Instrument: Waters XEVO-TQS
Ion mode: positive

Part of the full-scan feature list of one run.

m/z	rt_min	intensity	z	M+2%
218.921	2.59	2.7e6	-	-
138.937	2.59	2.5e6	-	-
159.878	2.59	2.4e6	-	-
143.292	2.61	3.7e6	-	-
131.700	2.61	3.4e6	-	-
427.472	2.61	3.4e6	-	-
88.023	2.61	3.2e6	-	-
218.985	2.61	3.2e6	-	-
144.252	2.61	3.2e6	-	-
140.922	2.61	3.1e6	-	-
138.809	2.61	2.7e6	-	-
56.065	2.61	2.6e6	-	-
144.060	2.61	2.6e6	-	-
130.612	2.61	2.1e6	-	-
102.241	2.62	3.3e6	-	-
132.981	2.62	3.2e6	-	-
278.538	2.62	1.9e6	-	-
113.000	2.64	3.7e6	-	-
156.932	2.64	2.8e6	-	-
130.996	2.64	2.8e6	-	-
171.021	2.64	2.6e6	-	-
138.745	2.64	2.4e6	-	-
99.935	2.64	2.4e6	-	-
218.857	2.66	3.9e6	-	-
171.213	2.66	2.3e6	-	-
84.821	2.67	3.4e6	-	-
160.519	2.67	3.4e6	-	-
116.266	2.67	2.9e6	-	-
111.399	2.67	2.9e6	-	-
156.100	2.67	2.6e6	-	-
132.277	2.67	2.6e6	-	-
156.868	2.67	2.6e6	-	-
142.523	2.67	2.3e6	-	-
129.651	2.67	2.1e6	-	-
185.110	2.67	1.9e6	-	-
129.075	2.67	1.8e6	-	-
143.932	2.69	2.7e6	-	-
110.567	2.69	2.6e6	-	-
180.435	2.69	2.5e6	-	-
165.770	2.69	2.4e6	-	-
74.702	2.71	2.9e6	-	-
134.006	2.71	2.6e6	-	-
113.064	2.71	2.6e6	-	-
87.831	2.71	2.6e6	-	-
150.464	2.71	2.5e6	-	-
56.001	2.71	2.3e6	-	-
145.277	2.71	1.9e6	-	-
102.049	2.71	1.7e6	-	-
116.074	2.72	3.9e6	-	-
165.450	2.72	2.7e6	-	-
132.213	2.72	2.4e6	-	-
140.538	2.72	2.4e6	-	-
105.956	2.72	2.3e6	-	-
98.334	2.72	1.9e6	-	-
84.949	2.74	3.3e6	-	-
88.279	2.74	3.0e6	-	-
127.794	2.74	2.6e6	-	-
100.128	2.74	2.5e6	-	-
150.528	2.74	2.4e6	-	-
143.420	2.74	2.0e6	-	-
176.528	2.74	1.9e6	-	-
115.114	2.74	1.8e6	-	-
131.829	2.76	3.1e6	-	-
428.497	2.76	2.7e6	-	-
87.703	2.76	2.7e6	-	-
143.676	2.76	2.7e6	-	-
181.459	2.76	2.5e6	-	-
99.359	2.76	2.5e6	-	-
134.262	2.76	2.3e6	-	-
175.120	2.76	2.0e6	-	-
145.341	2.76	2.0e6	-	-
219.177	2.77	3.0e6	-	-
141.435	2.77	2.1e6	-	-
115.946	2.79	4.6e6	-	-
55.937	2.79	3.0e6	-	-
87.767	2.79	3.0e6	-	-
199.454	2.79	2.8e6	-	-
101.985	2.79	2.3e6	-	-
96.989	2.79	2.3e6	-	-
121.005	2.79	2.3e6	-	-
161.543	2.79	2.2e6	-	-
182.804	2.79	2.0e6	-	-
279.434	2.81	3.1e6	-	-
131.060	2.82	2.7e6	-	-
218.921	2.82	2.5e6	-	-
159.942	2.82	2.4e6	-	-
182.868	2.82	2.0e6	-	-
133.109	2.82	1.6e6	-	-
85.205	2.84	3.2e6	-	-
144.637	2.84	3.0e6	-	-
139.065	2.84	2.9e6	-	-
143.996	2.84	2.7e6	-	-
139.257	2.84	2.6e6	-	-
145.277	2.84	2.5e6	-	-
142.651	2.84	2.5e6	-	-
106.212	2.84	2.4e6	-	-
97.053	2.84	2.3e6	-	-
162.120	2.84	1.9e6	-	-
112.936	2.86	3.0e6	-	-
184.469	2.86	2.7e6	-	-
156.804	2.86	2.7e6	-	-
218.985	2.86	2.6e6	-	-
132.917	2.86	2.3e6	-	-
99.807	2.86	2.1e6	-	-
84.757	2.87	2.9e6	-	-
74.766	2.87	2.1e6	-	-
144.765	2.89	3.2e6	-	-
116.266	2.89	2.9e6	-	-
131.636	2.89	2.6e6	-	-
85.013	2.89	2.4e6	-	-
98.270	2.89	2.4e6	-	-
74.830	2.89	2.3e6	-	-
75.022	2.89	1.6e6	-	-
140.730	2.91	3.8e6	-	-
88.279	2.91	3.1e6	-	-
113.064	2.91	2.3e6	-	-
133.686	2.91	2.2e6	-	-
123.503	2.91	2.2e6	-	-
198.686	2.92	3.2e6	-	-
113.192	2.92	2.9e6	-	-
133.942	2.92	2.9e6	-	-
56.001	2.92	2.9e6	-	-
56.257	2.92	2.8e6	-	-
124.336	2.92	2.8e6	-	-
157.060	2.92	2.8e6	-	-
182.996	2.92	2.3e6	-	-
143.548	2.92	2.3e6	-	-
133.045	2.92	2.2e6	-	-
97.886	2.94	5.6e6	-	-
199.454	2.94	3.3e6	-	-
113.128	2.94	2.7e6	-	-
131.124	2.94	2.7e6	-	-
55.873	2.96	3.7e6	-	-
140.602	2.96	2.6e6	-	-
84.693	2.96	2.4e6	-	-
159.814	2.96	2.2e6	-	-
127.794	2.96	2.2e6	-	-
428.561	2.96	2.1e6	-	-
199.262	2.97	3.0e6	-	-
133.878	2.97	2.6e6	-	-
61.317	2.97	2.5e6	-	-
166.090	2.97	2.0e6	-	-
143.868	2.99	2.9e6	-	-
184.917	2.99	2.2e6	-	-
171.021	2.99	2.2e6	-	-
144.060	3.01	3.2e6	-	-
144.252	3.01	2.9e6	-	-
219.305	3.01	2.7e6	-	-
279.434	3.01	2.7e6	-	-
132.085	3.01	2.6e6	-	-
127.602	3.01	2.4e6	-	-
115.690	3.01	2.3e6	-	-
156.676	3.01	2.1e6	-	-
184.405	3.02	3.1e6	-	-
200.415	3.02	2.8e6	-	-
138.809	3.02	2.4e6	-	-
133.750	3.02	2.1e6	-	-
55.745	3.02	2.1e6	-	-
118.444	3.04	2.8e6	-	-
256.894	3.04	2.6e6	-	-
129.971	3.04	2.4e6	-	-
84.565	3.04	1.9e6	-	-
121.646	3.06	3.6e6	-	-
97.694	3.06	3.4e6	-	-
183.252	3.06	2.8e6	-	-
132.853	3.06	2.5e6	-	-
132.213	3.06	2.4e6	-	-
145.341	3.06	2.3e6	-	-
110.567	3.06	2.3e6	-	-
141.178	3.06	2.3e6	-	-
131.764	3.06	2.1e6	-	-
157.125	3.07	3.3e6	-	-
166.218	3.07	2.9e6	-	-
131.700	3.07	2.6e6	-	-
134.134	3.07	2.6e6	-	-
105.827	3.07	2.6e6	-	-
106.020	3.07	2.5e6	-	-
121.582	3.07	2.5e6	-	-
60.996	3.09	4.6e6	-	-
130.804	3.09	4.3e6	-	-
144.124	3.09	3.3e6	-	-
128.370	3.09	2.5e6	-	-
162.184	3.09	2.2e6	-	-
157.253	3.09	2.2e6	-	-
144.573	3.09	2.1e6	-	-
178.962	3.09	2.1e6	-	-
174.095	3.09	1.8e6	-	-
132.021	3.11	3.2e6	-	-
148.607	3.11	3.1e6	-	-
85.077	3.11	2.8e6	-	-
219.049	3.11	2.7e6	-	-
85.141	3.11	2.7e6	-	-
150.464	3.11	2.5e6	-	-
98.270	3.11	2.5e6	-	-
105.699	3.11	2.1e6	-	-
132.341	3.11	2.1e6	-	-
118.572	3.11	2.0e6	-	-
184.469	3.11	1.9e6	-	-
142.395	3.12	3.6e6	-	-
84.885	3.12	3.0e6	-	-
85.013	3.12	2.6e6	-	-
87.831	3.14	3.5e6	-	-
177.425	3.14	3.3e6	-	-
131.188	3.14	3.0e6	-	-
156.612	3.14	2.9e6	-	-
140.922	3.14	2.5e6	-	-
84.757	3.14	2.4e6	-	-
130.292	3.14	2.4e6	-	-
112.936	3.14	2.3e6	-	-
127.922	3.16	3.8e6	-	-
130.996	3.16	3.2e6	-	-
428.433	3.16	3.2e6	-	-
84.693	3.16	2.7e6	-	-
155.844	3.16	2.7e6	-	-
130.868	3.16	2.3e6	-	-
138.937	3.16	2.1e6	-	-
133.109	3.16	1.8e6	-	-
184.917	3.17	2.5e6	-	-
160.070	3.17	2.3e6	-	-
180.435	3.17	2.2e6	-	-
115.626	3.17	1.8e6	-	-
142.523	3.19	2.3e6	-	-
198.814	3.21	3.6e6	-	-
183.509	3.21	3.1e6	-	-
56.193	3.21	2.9e6	-	-
118.956	3.21	2.6e6	-	-
112.872	3.21	2.4e6	-	-
116.394	3.21	2.4e6	-	-
85.205	3.21	2.3e6	-	-
97.566	3.22	2.6e6	-	-
60.484	3.22	2.0e6	-	-
140.986	3.24	4.4e6	-	-
218.793	3.24	3.0e6	-	-
113.000	3.24	2.2e6	-	-
162.120	3.24	1.6e6	-	-
116.010	3.26	3.9e6	-	-
161.479	3.26	3.4e6	-	-
87.959	3.26	3.4e6	-	-
143.548	3.26	2.9e6	-	-
156.996	3.26	2.6e6	-	-
162.056	3.26	2.5e6	-	-
133.942	3.26	2.5e6	-	-
218.665	3.28	2.4e6	-	-
144.381	3.28	2.3e6	-	-
161.799	3.28	2.3e6	-	-
119.148	3.28	2.2e6	-	-
112.808	3.28	2.1e6	-	-
106.212	3.28	2.0e6	-	-
106.084	3.28	2.0e6	-	-
162.952	3.28	1.9e6	-	-
99.935	3.29	3.0e6	-	-
145.341	3.29	2.3e6	-	-
144.573	3.29	2.3e6	-	-
166.154	3.29	2.1e6	-	-
96.925	3.29	2.0e6	-	-
130.612	3.29	1.8e6	-	-
132.213	3.31	2.8e6	-	-
143.612	3.31	2.7e6	-	-
115.562	3.31	2.4e6	-	-
174.735	3.31	2.1e6	-	-
143.676	3.31	2.0e6	-	-
97.246	3.31	1.9e6	-	-
173.839	3.31	1.8e6	-	-
99.807	3.31	1.7e6	-	-
122.350	3.33	3.9e6	-	-
128.306	3.33	3.3e6	-	-
140.922	3.33	2.9e6	-	-
127.666	3.33	2.5e6	-	-
88.215	3.33	2.4e6	-	-
159.942	3.33	2.3e6	-	-
113.192	3.33	2.2e6	-	-
55.681	3.33	2.2e6	-	-
132.277	3.33	2.0e6	-	-
127.602	3.33	1.9e6	-	-
162.824	3.34	2.3e6	-	-
139.001	3.34	2.3e6	-	-
133.173	3.34	2.3e6	-	-
156.804	3.34	2.0e6	-	-
198.686	3.36	3.2e6	-	-
159.366	3.36	3.0e6	-	-
118.444	3.36	2.8e6	-	-
55.745	3.36	2.3e6	-	-
88.087	3.38	3.3e6	-	-
156.868	3.38	3.0e6	-	-
127.794	3.38	3.0e6	-	-
61.317	3.38	2.9e6	-	-
129.907	3.38	2.7e6	-	-
113.064	3.38	2.5e6	-	-
140.730	3.38	2.2e6	-	-
150.528	3.38	2.1e6	-	-
165.962	3.38	1.9e6	-	-
115.946	3.39	3.1e6	-	-
140.858	3.39	2.9e6	-	-
130.035	3.39	2.7e6	-	-
96.797	3.39	2.4e6	-	-
138.873	3.39	2.0e6	-	-
75.086	3.39	1.9e6	-	-
129.843	3.41	3.4e6	-	-
132.021	3.41	3.0e6	-	-
148.543	3.41	2.8e6	-	-
138.745	3.41	2.8e6	-	-
148.479	3.41	2.5e6	-	-
87.703	3.41	2.5e6	-	-
97.182	3.41	2.3e6	-	-
132.789	3.41	2.0e6	-	-
218.921	3.43	3.3e6	-	-
278.602	3.43	3.0e6	-	-
85.269	3.43	2.8e6	-	-
129.971	3.43	2.8e6	-	-
84.629	3.43	2.4e6	-	-
139.129	3.43	2.2e6	-	-
128.434	3.43	2.1e6	-	-
130.163	3.43	2.1e6	-	-
157.060	3.44	3.6e6	-	-
218.985	3.44	2.8e6	-	-
183.188	3.44	2.6e6	-	-
156.804	3.44	2.5e6	-	-
75.022	3.44	2.4e6	-	-
133.878	3.44	2.4e6	-	-
174.607	3.44	2.0e6	-	-
131.252	3.44	1.7e6	-	-
142.459	3.46	2.5e6	-	-
73.485	3.46	2.5e6	-	-
144.252	3.46	2.4e6	-	-
182.932	3.46	2.1e6	-	-
132.149	3.46	1.9e6	-	-
96.669	3.46	1.8e6	-	-
141.243	3.48	3.2e6	-	-
132.085	3.48	2.6e6	-	-
219.177	3.48	2.4e6	-	-
141.178	3.49	3.0e6	-	-
219.049	3.49	2.7e6	-	-
155.908	3.49	2.6e6	-	-
200.415	3.49	2.6e6	-	-
99.999	3.49	2.2e6	-	-
99.871	3.49	1.8e6	-	-
143.868	3.51	3.4e6	-	-
131.957	3.51	2.7e6	-	-
74.958	3.51	2.2e6	-	-
144.188	3.53	3.2e6	-	-
88.279	3.53	2.9e6	-	-
219.305	3.53	2.7e6	-	-
140.602	3.53	2.5e6	-	-
134.326	3.53	2.5e6	-	-
122.414	3.53	2.2e6	-	-
218.729	3.54	2.6e6	-	-
139.065	3.54	2.1e6	-	-
141.307	3.54	2.0e6	-	-
97.566	3.54	1.9e6	-	-
55.873	3.56	3.2e6	-	-
143.356	3.56	2.8e6	-	-
131.636	3.56	2.7e6	-	-
131.829	3.56	2.6e6	-	-
133.942	3.56	2.5e6	-	-
144.637	3.56	2.3e6	-	-
130.676	3.56	2.1e6	-	-
61.253	3.58	3.5e6	-	-
115.690	3.58	3.0e6	-	-
140.538	3.58	2.8e6	-	-
131.764	3.58	2.2e6	-	-
162.184	3.58	2.2e6	-	-
177.489	3.59	2.0e6	-	-
144.893	3.61	3.3e6	-	-
278.602	3.61	3.1e6	-	-
150.464	3.61	3.0e6	-	-
133.750	3.61	2.3e6	-	-
84.949	3.63	3.3e6	-	-
100.256	3.63	3.0e6	-	-
116.266	3.63	2.8e6	-	-
86.486	3.63	2.4e6	-	-
121.005	3.63	2.3e6	-	-
218.857	3.63	2.2e6	-	-
176.528	3.63	2.2e6	-	-
128.819	3.63	2.0e6	-	-
69.899	3.63	2.0e6	-	-
145.277	3.64	3.5e6	-	-
199.454	3.64	3.0e6	-	-
97.694	3.64	2.8e6	-	-
99.359	3.64	2.8e6	-	-
120.685	3.64	2.4e6	-	-
87.575	3.64	2.1e6	-	-
74.382	3.66	3.1e6	-	-
198.750	3.66	2.9e6	-	-
166.730	3.66	2.1e6	-	-
121.582	3.68	3.3e6	-	-
148.607	3.68	3.1e6	-	-
84.693	3.68	3.0e6	-	-
73.485	3.68	2.8e6	-	-
156.740	3.68	2.4e6	-	-
165.578	3.68	2.1e6	-	-
140.794	3.69	3.4e6	-	-
113.000	3.69	2.7e6	-	-
138.937	3.69	2.6e6	-	-
132.213	3.69	2.3e6	-	-
134.006	3.69	2.3e6	-	-
55.616	3.69	1.9e6	-	-
123.695	3.71	4.0e6	-	-
113.128	3.71	2.7e6	-	-
144.252	3.71	2.0e6	-	-
85.077	3.73	3.6e6	-	-
